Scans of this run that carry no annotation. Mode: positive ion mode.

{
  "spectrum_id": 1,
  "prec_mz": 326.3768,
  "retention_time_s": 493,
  "peakList": [[95.0871, 0.144], [98.0677, 0.046], [103.0756, 0.095], [105.0792, 0.049], [109.1035, 0.115], [111.0842, 0.083], [117.0893, 0.062], [133.1043, 0.050], [135.1214, 0.078], [139.1155, 0.088], [143.1011, 0.049], [155.0872, 0.046], [177.1495, 0.058], [188.0684, 0.046], [201.0853, 0.049], [201.1821, 0.064], [225.0826, 0.045], [226.2154, 0.070], [240.2785, 0.045], [247.2401, 0.079], [256.2610, 0.097], [257.2705, 0.069], [267.0975, 0.059], [267.2621, 0.048], [285.2774, 0.269], [286.2793, 0.057], [303.2935, 0.104], [326.3759, 1.000]]
}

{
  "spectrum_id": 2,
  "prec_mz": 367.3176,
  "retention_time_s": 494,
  "peakList": [[102.1318, 0.059], [253.0775, 0.072], [298.1394, 0.053], [307.2487, 0.090], [311.1804, 0.093], [322.3429, 0.113], [365.2487, 0.071], [367.3146, 1.000]]
}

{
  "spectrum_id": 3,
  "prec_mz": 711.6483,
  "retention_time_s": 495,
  "peakList": [[367.3170, 1.000], [368.3214, 0.218], [575.4993, 0.115]]
}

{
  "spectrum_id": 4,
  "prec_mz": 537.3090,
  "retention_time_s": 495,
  "peakList": [[536.6111, 0.105], [537.3098, 1.000], [537.6140, 0.044]]
}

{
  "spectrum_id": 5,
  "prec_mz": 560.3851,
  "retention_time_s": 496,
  "peakList": [[291.0784, 0.145], [347.1393, 0.347], [348.1445, 0.120], [403.2041, 1.000], [404.2088, 0.274], [459.2661, 0.406], [460.2648, 0.161], [515.3257, 0.173], [516.3330, 0.050]]
}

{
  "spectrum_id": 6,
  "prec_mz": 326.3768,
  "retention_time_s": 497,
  "peakList": [[103.0763, 0.044], [111.1182, 0.042], [119.1008, 0.067], [219.0531, 0.039], [229.1471, 0.039], [266.1553, 0.058], [267.1142, 0.043], [284.3263, 0.211], [306.3022, 0.039], [324.3251, 0.342], [326.3758, 1.000]]
}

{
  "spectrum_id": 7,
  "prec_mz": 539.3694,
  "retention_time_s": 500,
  "peakList": [[130.0858, 0.081], [133.1035, 0.057], [212.2398, 0.058], [226.2547, 0.087], [256.2627, 0.104], [260.1712, 0.053], [278.2845, 0.438], [279.2899, 0.119], [282.2805, 0.103], [284.2969, 0.048], [296.2983, 0.049], [311.2969, 0.049], [320.2904, 0.046], [337.3165, 0.081], [338.3051, 0.194], [341.3163, 0.530], [342.3203, 0.148], [383.3267, 0.084], [495.4526, 0.502], [496.4559, 0.208], [497.4613, 0.042], [498.4626, 0.046], [536.6119, 1.000], [537.3035, 0.126], [537.6136, 0.562], [539.3718, 0.117]]
}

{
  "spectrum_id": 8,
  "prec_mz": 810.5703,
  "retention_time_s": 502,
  "peakList": [[184.0730, 0.267], [185.0428, 0.122], [201.0377, 0.740], [202.0438, 0.222], [203.0522, 0.428], [312.1196, 0.214], [313.1239, 0.244], [330.1524, 0.129], [348.2877, 0.390], [349.2890, 0.084], [384.1620, 0.094], [418.3270, 0.326], [419.3338, 0.106], [432.3439, 0.305], [448.3409, 0.083], [582.3601, 0.233], [583.3635, 0.098], [610.3931, 0.248], [611.3979, 0.187], [640.3992, 0.219], [664.4041, 1.000], [665.4068, 0.482], [666.4083, 0.133], [790.5408, 0.091], [792.5505, 0.168], [793.5580, 0.078], [808.5569, 0.104], [810.5703, 0.782]]
}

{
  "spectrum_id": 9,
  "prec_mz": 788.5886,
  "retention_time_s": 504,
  "peakList": [[138.0917, 0.092], [184.0740, 1.000], [185.0783, 0.112], [186.0762, 0.063], [257.2255, 0.071], [274.2491, 0.045], [290.2498, 0.071], [300.2881, 0.111], [774.5952, 0.040]]
}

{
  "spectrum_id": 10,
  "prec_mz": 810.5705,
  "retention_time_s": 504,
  "peakList": [[184.0737, 0.454], [201.0370, 0.119], [202.0418, 0.078], [203.0561, 0.174], [305.1355, 0.073], [312.1271, 0.063], [340.3926, 0.566], [341.4008, 0.349], [361.1904, 0.378], [362.1925, 0.157], [384.1618, 0.065], [413.2658, 0.174], [414.2703, 0.143], [415.2733, 0.161], [417.2548, 1.000], [417.3661, 0.223], [418.2543, 0.196], [418.3243, 0.101], [418.3679, 0.151], [473.3195, 0.524], [474.3188, 0.224], [610.3940, 0.062], [664.3975, 0.110], [665.4161, 0.148], [666.4146, 0.067], [727.4996, 0.067], [808.5552, 0.083], [810.5608, 0.210]]
}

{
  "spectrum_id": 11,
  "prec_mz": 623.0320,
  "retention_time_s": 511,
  "peakList": [[289.9430, 0.058], [290.9298, 0.039], [331.9536, 0.096], [351.9598, 0.076], [353.9552, 0.051], [393.9712, 0.194], [395.9626, 0.047], [413.9774, 0.116], [415.9731, 0.105], [455.9880, 0.173], [457.9814, 0.066], [475.9953, 0.212], [477.9893, 0.355], [540.0067, 0.934], [541.0058, 0.085], [558.0174, 0.278], [559.0253, 0.045], [620.7042, 0.096], [623.0327, 1.000]]
}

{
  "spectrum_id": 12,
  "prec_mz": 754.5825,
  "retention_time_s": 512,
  "peakList": [[145.1019, 0.095], [149.1302, 0.061], [164.0080, 0.067], [180.1412, 0.067], [184.0732, 1.000], [218.1392, 0.054], [236.1490, 0.095], [245.2262, 0.076], [257.2265, 0.088], [274.2521, 0.185], [275.2370, 0.185], [282.2769, 0.058], [300.2904, 0.064], [314.2769, 0.068], [340.3869, 0.064], [341.3954, 0.078], [354.4079, 0.236], [355.4122, 0.058], [460.3621, 0.101], [474.3806, 0.052], [512.3555, 0.074], [558.5112, 0.059], [575.4913, 0.124], [576.5059, 0.237], [577.5140, 0.108], [720.5730, 0.083], [733.5813, 0.064], [736.5796, 0.113]]
}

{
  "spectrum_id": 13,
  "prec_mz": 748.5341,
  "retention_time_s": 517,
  "peakList": [[95.0902, 0.030], [135.1222, 0.022], [146.1057, 0.018], [184.0734, 0.162], [244.2249, 0.028], [260.1662, 0.089], [306.3134, 0.043], [307.3232, 0.025], [313.2743, 0.026], [318.2412, 0.031], [324.3192, 0.040], [325.3313, 0.034], [326.3238, 0.021], [354.4123, 0.023], [532.5144, 0.026], [533.5116, 0.024], [550.5204, 0.141], [551.5263, 0.136], [552.5246, 0.036], [568.5229, 0.022], [573.4861, 0.025], [575.5173, 0.033], [605.5573, 0.033], [730.5384, 0.019], [732.5760, 0.050], [733.5770, 0.019], [746.8393, 0.018], [748.5328, 1.000]]
}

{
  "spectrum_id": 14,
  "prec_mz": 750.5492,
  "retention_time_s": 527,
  "peakList": [[184.0740, 0.014], [354.4063, 0.006], [355.4070, 0.006], [496.3253, 0.013], [570.4844, 0.006], [750.5491, 1.000]]
}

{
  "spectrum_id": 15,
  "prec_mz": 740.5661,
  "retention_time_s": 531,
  "peakList": [[120.9661, 0.151], [121.1027, 0.296], [123.1139, 0.180], [163.1501, 0.148], [164.0100, 0.211], [184.0751, 0.454], [262.2545, 0.218], [263.2357, 0.162], [266.2473, 0.439], [276.2671, 0.978], [277.2693, 0.282], [294.2780, 0.174], [337.2714, 0.183], [362.3086, 0.396], [368.3497, 0.319], [369.3546, 0.152], [496.4864, 0.161], [524.4776, 0.169], [542.4875, 0.232], [597.4855, 1.000], [598.4913, 0.427], [599.4724, 0.186], [599.4976, 0.171], [601.5154, 0.381], [737.5895, 0.148], [738.4986, 0.193], [738.5482, 0.143], [738.6141, 0.159]]
}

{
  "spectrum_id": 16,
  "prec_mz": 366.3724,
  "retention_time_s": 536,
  "peakList": [[97.0663, 1.000], [111.0750, 0.308], [111.1154, 0.483], [129.0940, 0.332], [129.1551, 0.313], [135.1175, 0.261], [139.1171, 0.251], [140.1101, 0.275], [149.1289, 0.588], [171.1203, 0.299], [173.1376, 0.284], [178.0959, 0.261], [184.8985, 0.284], [195.1803, 0.270], [282.3157, 0.772], [283.3188, 0.275], [284.2980, 0.512], [286.1494, 0.265], [312.3241, 0.303], [326.3377, 0.446], [348.2880, 0.284], [349.3506, 0.446], [364.3631, 0.469]]
}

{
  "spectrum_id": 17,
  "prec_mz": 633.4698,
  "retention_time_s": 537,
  "peakList": [[107.0833, 0.010], [119.0886, 0.011], [153.0986, 0.013], [187.0587, 0.067], [201.1595, 0.010], [211.0558, 0.011], [223.1355, 0.013], [247.1279, 0.010], [257.0977, 0.010], [275.1978, 0.013], [277.2160, 0.011], [306.2797, 0.012], [321.2914, 0.013], [337.2737, 0.010], [339.1870, 0.013], [339.2856, 0.013], [353.2260, 0.055], [371.2419, 0.037], [372.2408, 0.019], [393.2612, 0.016], [395.2776, 0.014], [545.3871, 0.024], [575.4693, 0.025], [613.4876, 0.010], [615.4764, 0.010], [631.5209, 0.011], [631.5703, 0.012], [633.4702, 1.000]]
}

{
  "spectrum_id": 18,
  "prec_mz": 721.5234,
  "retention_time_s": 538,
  "peakList": [[116.0732, 0.043], [120.9709, 0.037], [145.0996, 0.039], [149.1356, 0.034], [151.0995, 0.028], [201.1693, 0.029], [209.1285, 0.042], [211.1441, 0.049], [271.1203, 0.033], [275.1093, 0.231], [276.1106, 0.077], [301.1264, 0.043], [324.2205, 0.062], [325.2341, 0.031], [354.4096, 0.034], [385.2230, 0.033], [460.3659, 0.029], [463.3890, 0.034], [476.3951, 0.035], [483.3388, 0.031], [484.3493, 0.029], [595.4128, 0.033], [599.5001, 0.051], [622.4918, 0.062], [655.5034, 0.052], [719.4567, 0.055], [719.5146, 0.041], [721.5242, 1.000]]
}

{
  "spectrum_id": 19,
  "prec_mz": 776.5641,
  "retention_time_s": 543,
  "peakList": [[184.0734, 0.030], [346.2763, 0.006], [496.3198, 0.013], [596.4968, 0.005], [614.5144, 0.005], [776.5635, 1.000]]
}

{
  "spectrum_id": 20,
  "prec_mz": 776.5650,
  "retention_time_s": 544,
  "peakList": [[104.1172, 0.006], [110.1066, 0.005], [121.0628, 0.005], [124.9993, 0.006], [131.0906, 0.006], [184.0741, 0.062], [185.0787, 0.009], [203.0565, 0.005], [223.0611, 0.010], [267.1177, 0.007], [285.0094, 0.011], [300.0693, 0.005], [322.3352, 0.005], [346.2767, 0.006], [355.0699, 0.011], [433.3011, 0.005], [434.3085, 0.007], [477.2570, 0.005], [477.3534, 0.006], [496.3155, 0.017], [596.5057, 0.006], [597.5070, 0.008], [614.5087, 0.007], [689.4497, 0.006], [758.5469, 0.006], [772.6289, 0.006], [774.8627, 0.006], [776.5635, 1.000]]
}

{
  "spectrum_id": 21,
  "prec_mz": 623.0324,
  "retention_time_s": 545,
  "peakList": [[274.9327, 0.046], [289.9430, 0.084], [290.9261, 0.050], [329.9573, 0.041], [331.9528, 0.112], [351.9619, 0.078], [391.9754, 0.049], [393.9707, 0.202], [413.9769, 0.161], [415.9709, 0.165], [455.9873, 0.202], [457.9840, 0.065], [475.9972, 0.187], [477.9896, 0.405], [478.9915, 0.050], [540.0068, 0.935], [541.0073, 0.121], [558.0164, 0.323], [559.0219, 0.043], [619.4941, 0.038], [620.5012, 0.052], [620.7093, 0.113], [623.0328, 1.000]]
}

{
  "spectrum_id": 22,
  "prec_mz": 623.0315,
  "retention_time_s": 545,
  "peakList": [[269.9370, 0.061], [287.9460, 0.048], [289.9441, 0.077], [290.9257, 0.051], [291.9399, 0.062], [331.9519, 0.108], [333.9472, 0.047], [351.9608, 0.117], [352.9459, 0.045], [353.9522, 0.046], [373.9633, 0.059], [393.9706, 0.269], [395.9674, 0.054], [413.9754, 0.175], [415.9724, 0.148], [455.9871, 0.234], [457.9824, 0.129], [475.9944, 0.256], [477.9904, 0.462], [478.9920, 0.041], [540.0069, 1.000], [541.0081, 0.133], [558.0169, 0.335], [619.4924, 0.073], [620.4946, 0.082], [620.7059, 0.240], [621.4968, 0.044], [623.0328, 0.991]]
}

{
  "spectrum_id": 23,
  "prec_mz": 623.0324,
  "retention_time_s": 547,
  "peakList": [[289.9414, 0.069], [300.3252, 0.045], [331.9546, 0.102], [333.9459, 0.041], [351.9587, 0.072], [353.9574, 0.042], [373.9651, 0.065], [393.9704, 0.239], [395.9652, 0.046], [413.9756, 0.121], [415.9731, 0.158], [455.9877, 0.189], [457.9829, 0.064], [475.9940, 0.210], [477.9897, 0.375], [478.9852, 0.045], [540.0060, 1.000], [541.0118, 0.128], [558.0153, 0.326], [620.7067, 0.288], [623.0317, 0.834]]
}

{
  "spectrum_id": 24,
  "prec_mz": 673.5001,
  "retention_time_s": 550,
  "peakList": [[139.0360, 0.068], [153.0518, 0.068], [209.1144, 0.155], [211.0588, 0.105], [223.1297, 0.154], [247.1301, 0.119], [303.1604, 0.086], [317.2061, 0.075], [335.1788, 0.096], [335.2184, 0.202], [339.2862, 0.139], [361.2751, 0.131], [391.2439, 0.115], [392.2447, 0.078], [420.2846, 0.145], [433.2894, 0.400], [434.2970, 0.125], [447.3054, 0.091], [489.3519, 0.129], [543.3650, 0.173], [544.4081, 0.389], [545.4113, 0.165], [585.4129, 1.000], [586.4160, 0.278], [587.4171, 0.081], [655.4896, 0.129], [656.5020, 0.076], [673.4982, 0.304]]
}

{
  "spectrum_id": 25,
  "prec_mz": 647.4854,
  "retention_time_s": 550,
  "peakList": [[121.1017, 0.055], [139.0378, 0.091], [153.0507, 0.079], [167.0681, 0.052], [203.0678, 0.080], [207.1048, 0.118], [209.1104, 0.084], [253.1131, 0.068], [263.1269, 0.221], [295.1489, 0.069], [309.1651, 0.054], [313.2724, 0.134], [335.2587, 0.150], [369.2749, 0.053], [377.1956, 0.077], [407.2703, 0.148], [433.2852, 0.053], [449.3111, 0.050], [519.3668, 1.000], [520.3079, 0.060], [520.3702, 0.455], [521.3762, 0.054], [559.4112, 0.104], [629.4772, 0.095], [644.5264, 0.058], [645.4594, 0.057], [645.5073, 0.070], [647.4902, 0.077]]
}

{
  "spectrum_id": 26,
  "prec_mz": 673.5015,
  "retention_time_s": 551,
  "peakList": [[153.0574, 0.179], [184.0745, 0.376], [207.0990, 0.226], [209.1144, 0.376], [211.0561, 0.233], [223.1287, 0.196], [247.1293, 0.301], [263.1624, 0.244], [305.2455, 0.247], [306.2434, 0.174], [317.2024, 0.173], [335.1809, 0.291], [335.2213, 0.295], [339.2825, 0.162], [361.2779, 0.205], [391.2489, 0.204], [420.2890, 0.247], [433.2881, 0.623], [434.2930, 0.213], [447.3054, 0.234], [489.3635, 0.222], [490.3548, 0.181], [533.3705, 0.167], [544.4102, 0.563], [545.3787, 0.407], [585.4109, 1.000], [586.4163, 0.383], [673.5010, 0.370]]
}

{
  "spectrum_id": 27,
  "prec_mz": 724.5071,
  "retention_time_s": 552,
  "peakList": [[206.1908, 0.562], [207.1953, 0.096], [234.2216, 0.198], [437.1870, 0.083], [439.2043, 0.112], [493.2495, 0.307], [494.2495, 0.088], [495.2699, 0.325], [496.2697, 0.168], [511.2612, 0.469], [512.2689, 0.130], [544.5079, 0.086], [549.3114, 0.729], [550.3139, 0.360], [551.3296, 0.302], [552.3298, 0.089], [567.3231, 0.710], [568.3258, 0.210], [605.3746, 1.000], [606.3757, 0.304], [607.3884, 0.184], [623.3854, 0.630], [624.3879, 0.189], [661.4363, 0.933], [662.4421, 0.362], [663.4472, 0.081], [679.4473, 0.643], [680.4531, 0.341]]
}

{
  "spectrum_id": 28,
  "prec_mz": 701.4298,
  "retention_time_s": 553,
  "peakList": [[158.1003, 0.020], [161.1325, 0.037], [183.1017, 0.018], [184.0721, 0.018], [195.1223, 0.025], [198.1368, 0.018], [247.1442, 0.025], [253.1306, 0.020], [261.1513, 0.021], [270.1419, 0.018], [281.1399, 0.019], [309.2895, 0.041], [331.2627, 0.018], [343.3349, 0.018], [391.2986, 0.026], [449.3235, 0.020], [459.2995, 0.017], [460.2948, 0.023], [461.2785, 0.019], [565.4994, 0.018], [570.4285, 0.020], [572.3906, 0.020], [572.4326, 0.019], [655.3875, 0.018], [697.5241, 0.035], [698.5256, 0.044], [699.5271, 0.025], [701.4269, 1.000]]
}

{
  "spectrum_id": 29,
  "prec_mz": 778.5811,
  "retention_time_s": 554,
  "peakList": [[184.0729, 0.033], [348.2844, 0.007], [496.3222, 0.011], [774.6124, 0.006], [775.6035, 0.006], [776.5649, 0.008], [778.5805, 1.000]]
}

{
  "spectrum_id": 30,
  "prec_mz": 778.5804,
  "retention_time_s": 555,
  "peakList": [[184.0731, 0.035], [496.3206, 0.009], [774.6179, 0.013], [775.6099, 0.009], [778.5806, 1.000]]
}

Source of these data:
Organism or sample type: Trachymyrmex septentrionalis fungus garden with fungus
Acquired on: maXis
Sample: material: fungus garden; method: C18 reverse phase, ESI positive, maXis Q-TOF; extract: dichloromethane-methanol 2:1; strain: JKS1884
Project: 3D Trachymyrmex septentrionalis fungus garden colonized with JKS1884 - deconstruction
